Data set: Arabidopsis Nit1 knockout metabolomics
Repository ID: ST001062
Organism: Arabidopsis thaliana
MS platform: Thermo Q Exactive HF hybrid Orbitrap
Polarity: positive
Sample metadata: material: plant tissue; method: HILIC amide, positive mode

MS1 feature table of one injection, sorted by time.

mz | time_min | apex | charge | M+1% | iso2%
265.1875 | 9.54 | 2.1e6 | - | - | -
409.2296 | 9.55 | 2.2e6 | 1 | 12 | -
316.1636 | 9.55 | 8.1e5 | - | - | -
260.0533 | 9.56 | 3.8e6 | - | - | -
273.1196 | 9.56 | 2.9e6 | - | - | -
392.1434 | 9.56 | 9.4e5 | - | - | -
116.0736 | 9.57 | 3.2e6 | - | - | -
116.0763 | 9.57 | 1.3e6 | - | - | -
278.0638 | 9.57 | 1.1e6 | - | - | -
98.9843 | 9.58 | 1.4e6 | - | - | -
90.0551 | 9.58 | 1.1e6 | - | - | -
146.1653 | 9.59 | 4.4e6 | 1 | 7 | -
264.1921 | 9.59 | 2.2e6 | 1 | 12 | -
73.2938 | 9.59 | 1.1e6 | - | - | -
204.1345 | 9.59 | 6.7e6 | 1 | 10 | -
333.1409 | 9.59 | 8.7e5 | - | - | -
219.0055 | 9.60 | 8.3e5 | - | - | -
262.1036 | 9.61 | 2.2e6 | 1 | 10 | -
237.0160 | 9.61 | 1.1e6 | - | - | -
424.1023 | 9.62 | 2.1e6 | 1 | 15 | -
191.1141 | 9.62 | 9.4e5 | - | - | -
219.1340 | 9.62 | 8.7e5 | - | - | -
437.2246 | 9.62 | 1.8e6 | 1 | 20 | -
358.1614 | 9.62 | 1.1e6 | - | - | -
273.0372 | 9.62 | 9.5e5 | - | - | -
435.1368 | 9.62 | 8.8e5 | - | - | -
293.2015 | 9.62 | 8.5e5 | - | - | -
318.1300 | 9.63 | 6.7e6 | 1 | 14 | -
100.0759 | 9.63 | 6.5e6 | - | - | -
235.1291 | 9.63 | 1.3e6 | 1 | 7 | -
378.1154 | 9.63 | 1.3e6 | - | - | -
74.0602 | 9.63 | 1.0e6 | - | - | -
178.0357 | 9.63 | 9.6e5 | - | - | -
264.1082 | 9.63 | 9.2e5 | - | - | -
132.0479 | 9.63 | 8.2e5 | - | - | -
119.0816 | 9.64 | 2.7e6 | 1 | 3 | -
74.0965 | 9.64 | 2.2e6 | - | - | -
360.1504 | 9.66 | 5.1e6 | 1 | 14 | 3
343.1240 | 9.66 | 1.2e6 | - | - | -
286.1402 | 9.66 | 3.1e6 | 1 | 12 | -
119.0817 | 9.66 | 2.5e6 | - | - | -
123.0553 | 9.66 | 1.9e6 | 1 | 13 | -
221.1136 | 9.66 | 8.3e5 | - | - | -
84.0445 | 9.67 | 2.2e6 | - | - | -
279.1554 | 9.67 | 1.3e6 | - | - | -
302.1173 | 9.67 | 1.1e6 | - | - | -
136.0619 | 9.67 | 1.0e6 | - | - | -
298.0972 | 9.67 | 9.4e5 | - | - | -
88.0758 | 9.68 | 5.7e6 | - | - | -
421.1215 | 9.68 | 4.6e6 | 1 | 22 | 6
123.0554 | 9.68 | 4.4e6 | 1 | 5 | -
332.5622 | 9.68 | 3.8e6 | 2 | 26 | -
471.1827 | 9.68 | 1.6e6 | 1 | 20 | -
147.0669 | 9.68 | 1.3e6 | - | - | -
323.1564 | 9.68 | 1.1e6 | 1 | 17 | -
175.1437 | 9.68 | 9.5e5 | - | - | -
321.1408 | 9.68 | 9.3e5 | - | - | -
248.0881 | 9.69 | 2.1e6 | - | - | -
127.0391 | 9.69 | 2.1e6 | - | - | -
98.9843 | 9.70 | 5.9e6 | - | - | -
309.1296 | 9.71 | 3.5e6 | - | - | -
84.0445 | 9.71 | 2.4e6 | - | - | -
258.1104 | 9.71 | 1.9e6 | - | - | -
290.0987 | 9.71 | 1.2e6 | - | - | -
305.1347 | 9.71 | 1.1e6 | - | - | -
258.1452 | 9.71 | 1.1e6 | 2 | 17 | -
88.0758 | 9.72 | 5.6e6 | - | - | -
207.0056 | 9.72 | 3.6e6 | 1 | 7 | -
521.0674 | 9.72 | 3.4e6 | 1 | 13 | 5
401.0614 | 9.72 | 1.2e6 | - | - | -
146.0814 | 9.72 | 1.1e6 | - | - | -
455.1511 | 9.72 | 1.1e6 | - | - | -
248.1244 | 9.72 | 1.9e6 | - | - | -
109.0286 | 9.72 | 9.7e5 | - | - | -
502.1166 | 9.73 | 1.8e6 | 1 | 22 | -
306.6542 | 9.73 | 9.8e5 | - | - | -
98.9843 | 9.74 | 5.4e6 | - | - | -
277.1398 | 9.74 | 4.1e6 | 1 | 10 | -
293.1169 | 9.74 | 2.3e6 | 1 | 14 | 91
200.0321 | 9.74 | 2.0e6 | - | - | -
332.1455 | 9.74 | 1.9e6 | 1 | 15 | -
231.0982 | 9.74 | 9.1e5 | - | - | -
374.1298 | 9.75 | 4.5e6 | 1 | 15 | 4
84.0445 | 9.75 | 2.3e6 | - | - | -
235.0928 | 9.75 | 1.1e6 | - | - | -
595.1041 | 9.75 | 9.5e5 | 1 | 28 | -
285.1197 | 9.76 | 1.3e6 | 1 | 15 | -
380.1322 | 9.76 | 9.2e5 | - | - | -
102.0552 | 9.77 | 4.4e6 | - | - | -
84.0445 | 9.78 | 2.2e6 | - | - | -
612.1284 | 9.78 | 1.1e6 | 1 | 29 | 14
276.1558 | 9.78 | 1.1e6 | 1 | 6 | -
262.1402 | 9.78 | 9.5e5 | - | - | -
489.1154 | 9.78 | 8.9e5 | - | - | -
74.0965 | 9.78 | 2.4e6 | - | - | -
265.1397 | 9.78 | 2.1e6 | 1 | 12 | -
251.1604 | 9.78 | 1.4e6 | 1 | 15 | -
177.0872 | 9.78 | 1.2e6 | - | - | -
301.6542 | 9.78 | 9.9e5 | - | - | -
128.0708 | 9.78 | 8.3e5 | - | - | -
88.0758 | 9.80 | 5.4e6 | - | - | -
314.1351 | 9.80 | 1.1e6 | 1 | 22 | -
279.1555 | 9.80 | 1.1e6 | 1 | 15 | -
301.2238 | 9.80 | 1.1e6 | - | - | -
405.1622 | 9.80 | 1.0e6 | - | - | -
116.0710 | 9.81 | 2.4e6 | - | - | -
309.1660 | 9.81 | 1.3e6 | 1 | 11 | -
223.0751 | 9.81 | 1.2e6 | - | - | -
246.2180 | 9.81 | 1.9e6 | - | - | -
662.2149 | 9.81 | 1.7e6 | 1 | 29 | 8
207.0978 | 9.82 | 2.7e6 | 1 | 8 | -
163.1330 | 9.82 | 2.5e6 | - | - | -
608.0898 | 9.83 | 1.9e6 | 1 | 22 | -
180.0881 | 9.83 | 9.2e5 | - | - | -
198.0892 | 9.83 | 9.1e5 | - | - | -
219.0978 | 9.83 | 9.0e5 | - | - | -
144.0657 | 9.84 | 4.9e6 | - | - | -
168.0657 | 9.84 | 3.6e6 | - | - | -
133.0279 | 9.84 | 3.4e6 | - | - | -
74.0966 | 9.84 | 2.3e6 | - | - | -
126.0551 | 9.84 | 1.7e6 | - | - | -
96.0445 | 9.84 | 1.7e6 | - | - | -
98.0602 | 9.84 | 1.0e6 | - | - | -
262.1403 | 9.84 | 5.0e6 | 1 | 11 | -
88.0758 | 9.85 | 4.9e6 | - | - | -
290.1463 | 9.85 | 3.4e6 | 1 | 12 | -
248.0220 | 9.85 | 9.0e5 | - | - | -
214.0803 | 9.86 | 8.8e5 | - | - | -
298.1877 | 9.87 | 1.4e6 | 1 | 14 | -
133.0609 | 9.87 | 1.4e6 | - | - | -
187.0004 | 9.88 | 4.5e6 | 1 | 4 | -
289.0493 | 9.88 | 2.3e6 | 1 | 11 | 3
148.0601 | 9.88 | 1.5e6 | - | - | -
240.0718 | 9.88 | 1.1e6 | - | - | -
359.0854 | 9.89 | 9.0e5 | 1 | 14 | -
118.0864 | 9.91 | 3.5e6 | - | - | -
323.1090 | 9.91 | 2.2e6 | 1 | 15 | -
486.1456 | 9.91 | 1.5e6 | 1 | 14 | -
235.0928 | 9.91 | 1.4e6 | - | - | -
136.0620 | 9.91 | 1.1e6 | - | - | -
308.0914 | 9.91 | 8.3e5 | - | - | -
339.1403 | 9.91 | 8.3e5 | - | - | -
293.7000 | 9.92 | 1.1e6 | 2 | 37 | -
88.0758 | 9.94 | 5.5e6 | - | - | -
309.1659 | 9.94 | 1.9e6 | 1 | 14 | -
295.1504 | 9.94 | 6.1e6 | 1 | 12 | 2
102.0551 | 9.94 | 3.1e6 | - | - | -
205.0822 | 9.94 | 3.0e6 | - | - | -
428.0373 | 9.94 | 2.3e6 | - | - | -
84.0445 | 9.94 | 2.2e6 | - | - | -
118.0653 | 9.94 | 1.7e6 | - | - | -
265.0922 | 9.94 | 1.3e6 | - | - | -
65.7704 | 9.94 | 8.7e5 | - | - | -
444.1352 | 9.96 | 1.1e6 | - | - | -
536.1830 | 9.97 | 1.1e6 | 1 | 21 | -
118.0864 | 9.98 | 2.9e6 | - | - | -
513.2046 | 9.98 | 1.2e6 | 1 | 19 | -
133.0609 | 9.98 | 9.8e5 | - | - | -
375.0803 | 9.98 | 1.3e6 | - | - | -
196.0642 | 9.98 | 1.1e6 | - | - | -
177.0872 | 9.98 | 9.6e5 | - | - | -
302.0876 | 9.98 | 8.8e5 | 1 | 13 | -
584.0895 | 9.99 | 5.2e6 | 1 | 19 | 5
471.1463 | 9.99 | 3.0e6 | - | - | -
422.0366 | 9.99 | 2.8e6 | 1 | 10 | -
76.0358 | 9.99 | 2.8e6 | - | - | -
261.0373 | 9.99 | 2.3e6 | 1 | 6 | -
268.6107 | 9.99 | 1.2e6 | - | - | -
76.0364 | 10.00 | 5.6e6 | - | - | -
156.0769 | 10.00 | 3.9e6 | - | - | -
185.0922 | 10.00 | 1.2e6 | - | - | -
357.0620 | 10.00 | 8.8e5 | - | - | -
82.5372 | 10.00 | 3.2e6 | - | - | -
218.1866 | 10.00 | 2.3e6 | - | - | -
192.0620 | 10.01 | 2.1e6 | 1 | 11 | -
455.2354 | 10.01 | 1.6e6 | 1 | 20 | -
246.6157 | 10.01 | 1.4e6 | - | - | -
301.2239 | 10.01 | 1.1e6 | - | - | -
129.0202 | 10.02 | 5.0e6 | 1 | 9 | -
94.0452 | 10.02 | 5.0e6 | - | - | -
223.9893 | 10.02 | 4.2e6 | 1 | 24 | 27
589.0324 | 10.02 | 2.4e6 | 1 | 30 | 17
123.0405 | 10.02 | 2.1e6 | 1 | 11 | 16
146.0301 | 10.02 | 1.9e6 | 1 | 14 | 15
355.9807 | 10.02 | 1.6e6 | 1 | 34 | 39
82.0139 | 10.02 | 1.4e6 | - | - | -
337.9698 | 10.02 | 1.2e6 | - | - | -
171.0436 | 10.02 | 1.1e6 | - | - | -
83.5360 | 10.02 | 1.0e6 | - | - | -
155.0303 | 10.02 | 9.3e5 | - | - | -
202.9974 | 10.03 | 3.5e6 | 1 | 11 | 14
221.0080 | 10.03 | 1.2e6 | 1 | 8 | -
316.9780 | 10.03 | 1.1e6 | 1 | 25 | 37
83.0376 | 10.03 | 8.9e5 | - | - | -
112.1122 | 10.03 | 2.3e6 | - | - | -
427.0956 | 10.05 | 1.0e6 | - | - | -
84.0445 | 10.07 | 2.0e6 | - | - | -
160.0792 | 10.08 | 1.4e6 | - | - | -
112.1122 | 10.08 | 5.7e6 | - | - | -
88.0758 | 10.08 | 5.6e6 | - | - | -
